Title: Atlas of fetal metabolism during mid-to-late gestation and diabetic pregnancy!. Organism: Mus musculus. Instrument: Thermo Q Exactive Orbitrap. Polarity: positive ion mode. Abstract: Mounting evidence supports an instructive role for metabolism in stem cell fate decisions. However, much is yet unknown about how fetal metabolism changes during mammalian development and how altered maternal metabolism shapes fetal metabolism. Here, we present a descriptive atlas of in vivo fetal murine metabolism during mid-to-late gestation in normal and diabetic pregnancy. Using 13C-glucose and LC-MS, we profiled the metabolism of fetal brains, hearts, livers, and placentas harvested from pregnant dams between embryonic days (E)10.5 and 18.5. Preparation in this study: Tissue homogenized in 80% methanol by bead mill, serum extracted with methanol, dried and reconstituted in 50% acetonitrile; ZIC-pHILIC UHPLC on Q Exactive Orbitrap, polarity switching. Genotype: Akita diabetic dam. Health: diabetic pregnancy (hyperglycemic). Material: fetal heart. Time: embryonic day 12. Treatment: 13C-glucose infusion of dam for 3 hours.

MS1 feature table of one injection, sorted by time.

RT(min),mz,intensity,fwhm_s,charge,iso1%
6.80,129.0550,3.8e4,14,-,-
6.80,210.0857,3.5e4,23,-,-
6.80,400.1175,3.3e4,20,-,-
6.80,145.0498,3.3e4,32,-,-
6.80,242.1235,3.2e4,17,-,-
6.80,292.0357,3.0e4,23,-,-
6.80,167.0707,3.0e4,14,-,-
6.80,356.0914,2.9e4,14,-,-
6.80,330.1299,2.5e4,17,-,-
6.80,209.0817,2.5e4,14,-,-
6.80,246.1339,2.4e4,39,-,-
6.80,236.1129,2.3e4,33,-,-
6.80,289.0491,2.1e4,14,-,-
6.80,435.0795,2.1e4,20,-,-
6.80,186.1240,1.9e4,23,-,-
6.80,390.1336,1.8e4,20,-,-
6.80,275.1353,1.7e4,20,-,-
6.80,674.1349,1.6e4,23,-,-
6.85,148.0971,2.0e5,26,-,-
6.85,717.0622,1.9e5,13,-,-
6.85,709.0741,1.6e5,13,-,-
6.85,212.0848,1.5e5,48,-,-
6.85,212.0872,1.4e5,20,-,-
6.85,289.1509,1.1e5,23,-,-
6.85,322.1070,1.0e5,17,-,-
6.85,163.0604,9.6e4,17,-,-
6.85,719.0586,8.4e4,13,-,-
6.85,231.1180,8.2e4,17,-,-
6.85,175.0605,7.7e4,13,-,-
6.85,201.1078,7.6e4,22,-,-
6.85,221.0426,7.2e4,23,-,-
6.85,669.1809,6.7e4,20,1,37
6.85,157.0499,6.0e4,13,-,-
6.85,232.1218,5.8e4,13,-,-
6.85,716.0256,5.5e4,13,-,-
6.85,212.0818,5.3e4,36,-,-
6.85,256.1395,4.6e4,13,-,-
6.85,195.0882,4.4e4,39,-,-
6.85,212.1795,4.3e4,22,-,-
6.85,181.0336,4.0e4,16,-,-
6.85,707.0768,3.8e4,13,-,-
6.85,302.0713,3.7e4,29,-,-
6.85,340.0479,3.7e4,19,-,-
6.85,264.1083,3.6e4,26,-,-
6.85,183.0439,3.4e4,26,-,-
6.85,388.1076,3.4e4,23,-,-
6.85,204.0870,3.3e4,45,-,-
6.85,416.1572,3.2e4,26,-,-
6.85,190.0826,3.2e4,13,-,-
6.85,226.1091,3.1e4,23,-,-
6.85,384.1504,3.0e4,17,-,-
6.85,349.1180,2.9e4,20,-,-
6.85,381.1506,2.9e4,17,-,-
6.85,188.1035,2.7e4,19,-,-
6.85,187.1081,2.5e4,32,-,-
6.85,168.0692,2.4e4,39,-,-
6.85,415.1435,2.1e4,16,-,-
6.85,183.0973,2.1e4,32,-,-
6.85,196.0811,1.9e4,36,-,-
6.85,192.0870,1.8e4,20,-,-
6.85,199.1696,1.7e4,36,-,-
6.85,143.1070,1.7e4,39,-,-
6.85,203.1143,1.6e4,19,-,-
6.85,150.0587,1.6e4,23,-,-
6.85,317.1547,1.5e4,20,-,-
6.91,315.1586,2.3e5,46,-,-
6.91,288.1387,1.8e5,22,-,-
6.91,276.1917,1.6e5,19,-,-
6.91,223.0926,1.6e5,19,1,21
6.91,306.1161,1.6e5,19,1,26
6.91,120.0502,7.8e4,13,-,-
6.91,332.0750,7.0e4,23,-,-
6.91,223.0816,6.9e4,29,-,-
6.91,231.0979,6.9e4,38,-,-
6.91,574.0952,5.9e4,22,-,-
6.91,205.1187,5.5e4,19,-,-
6.91,302.1449,5.3e4,13,-,-
6.91,285.1293,5.3e4,22,-,-
6.91,218.0451,4.7e4,19,-,-
6.91,212.1120,3.8e4,29,-,-
6.91,257.1531,3.5e4,16,-,-
6.91,345.1883,2.9e4,22,-,-
6.91,123.0557,2.4e4,42,-,-
6.91,172.0970,2.4e4,39,-,-
6.91,260.1721,2.2e4,16,-,-
6.91,351.1587,2.0e4,17,-,-
6.91,212.1229,1.9e4,16,-,-
6.91,188.0921,1.6e4,29,-,-
6.91,244.1910,1.6e4,36,-,-
6.91,387.0197,1.3e4,13,-,-
6.96,304.1005,1.7e5,19,1,24
6.96,215.0666,1.6e5,19,-,-
6.96,249.0374,1.5e5,22,1,15
6.96,120.0797,1.5e5,13,-,-
6.96,212.1271,1.4e5,36,-,-
6.96,120.0307,1.3e5,13,-,-
6.96,245.0747,1.1e5,19,1,22
6.96,444.1516,1.1e5,19,-,-
6.96,274.0908,9.5e4,19,1,26
6.96,164.0297,9.3e4,19,-,-
6.96,212.0147,9.1e4,26,-,-
6.96,330.1396,9.0e4,44,-,-
6.96,213.0945,8.3e4,35,-,-
6.96,300.1295,6.8e4,29,-,-
6.96,237.0769,6.8e4,26,-,-
6.96,314.0850,5.6e4,19,-,-
6.96,310.1212,5.3e4,19,-,-
6.96,414.1412,4.5e4,22,-,-
6.96,212.1366,4.2e4,29,-,-
6.96,292.1032,4.2e4,19,-,-
6.96,280.1094,3.6e4,19,-,-
6.96,251.0949,3.6e4,16,-,-
6.96,141.9994,2.9e4,13,-,-
6.96,158.0815,2.8e4,42,-,-
6.96,261.1382,2.6e4,16,-,-
6.96,218.1026,2.3e4,36,-,-
6.96,175.0718,2.2e4,26,-,-
6.96,174.0765,2.2e4,19,-,-
6.96,220.0642,1.7e4,16,-,-
6.96,274.1763,1.3e4,23,-,-
7.02,142.0478,1.8e5,16,-,-
7.02,219.0269,1.4e5,29,-,-
7.02,193.0952,1.3e5,29,-,-
7.02,255.1182,1.2e5,23,1,18
7.02,212.0642,1.1e5,35,-,-
7.02,234.0974,9.9e4,22,-,-
7.02,310.1131,9.1e4,19,-,-
7.02,401.2150,8.8e4,26,-,-
7.02,735.2356,7.7e4,22,1,62
7.02,212.1770,6.9e4,60,-,-
7.02,202.0686,6.4e4,23,-,-
7.02,358.1977,6.4e4,16,-,-
7.02,360.1503,6.3e4,19,-,-
7.02,198.0433,5.4e4,16,-,-
7.02,121.0630,4.9e4,16,-,-
7.02,240.1183,4.9e4,19,-,-
7.02,216.0870,4.5e4,33,-,-
7.02,146.1654,4.4e4,74,-,-
7.02,212.1090,3.9e4,39,-,-
7.02,237.1077,3.9e4,12,-,-
7.02,212.0534,3.7e4,23,-,-
7.02,406.1321,3.7e4,36,-,-
7.02,235.1009,2.8e4,16,-,-
7.02,208.0893,2.6e4,22,-,-
7.02,495.2223,2.3e4,26,-,-
7.02,194.1026,2.3e4,13,-,-
7.02,320.0746,2.1e4,16,-,-
7.07,90.0554,2.7e5,13,-,-
7.07,176.0920,1.5e5,19,-,-
7.07,204.1177,1.3e5,54,-,-
7.07,120.0515,1.3e5,22,-,-
7.07,247.1404,1.2e5,22,-,-
7.07,219.0479,1.1e5,19,-,-
7.07,244.0796,1.0e5,19,-,-
7.07,279.0480,7.4e4,22,-,-
7.07,474.1620,6.7e4,19,-,-
7.07,307.0266,6.7e4,19,-,-
7.07,312.1166,5.7e4,16,-,-
7.07,383.1155,4.8e4,16,-,-
7.07,338.1826,4.4e4,16,-,-
7.07,389.1359,3.2e4,13,-,-
7.07,294.1183,2.9e4,16,-,-
7.07,382.2009,2.8e4,46,-,-
7.07,440.2061,2.6e4,46,-,-
7.12,174.0877,1.4e5,25,-,-
7.12,104.1076,1.4e5,13,-,-
7.12,219.1342,1.2e5,19,-,-
7.12,361.0879,1.2e5,22,-,-
7.12,206.0631,1.1e5,22,1,21
7.12,405.0691,1.0e5,19,-,-
7.12,502.1455,8.4e4,13,-,-
7.12,491.1812,7.2e4,13,-,-
7.12,375.1989,5.8e4,16,-,-
7.12,338.0509,5.2e4,10,-,-
7.12,258.4406,4.9e4,19,-,-
7.12,269.0947,4.4e4,13,-,-
7.12,440.0612,3.5e4,13,-,-
7.12,178.0713,3.5e4,23,-,-
7.12,333.0867,3.4e4,16,-,-
7.12,250.1506,2.9e4,16,-,-
7.18,258.0040,2.4e5,25,-,-
7.18,469.1986,1.9e5,22,-,-
7.18,258.0803,1.2e5,19,-,-
7.18,262.1036,1.2e5,16,-,-
7.18,258.1439,1.0e5,10,-,-
7.18,124.0874,9.2e4,185,-,-
7.18,445.1645,8.2e4,13,-,-
7.18,98.9839,7.7e4,12,-,-
7.18,873.2798,7.0e4,12,-,-
7.18,283.1100,6.9e4,19,-,-
7.18,251.1245,6.7e4,16,-,-
7.18,332.0912,6.2e4,31,-,-
7.18,86.0962,5.3e4,22,-,-
7.18,114.0554,5.0e4,22,-,-
7.18,391.1016,2.9e4,13,-,-
7.23,124.9994,2.6e5,25,-,-
7.23,446.1593,2.1e5,22,1,37
7.23,184.0735,1.5e5,25,-,-
7.23,102.1283,9.2e4,19,-,-
7.23,186.1071,7.5e4,60,-,-
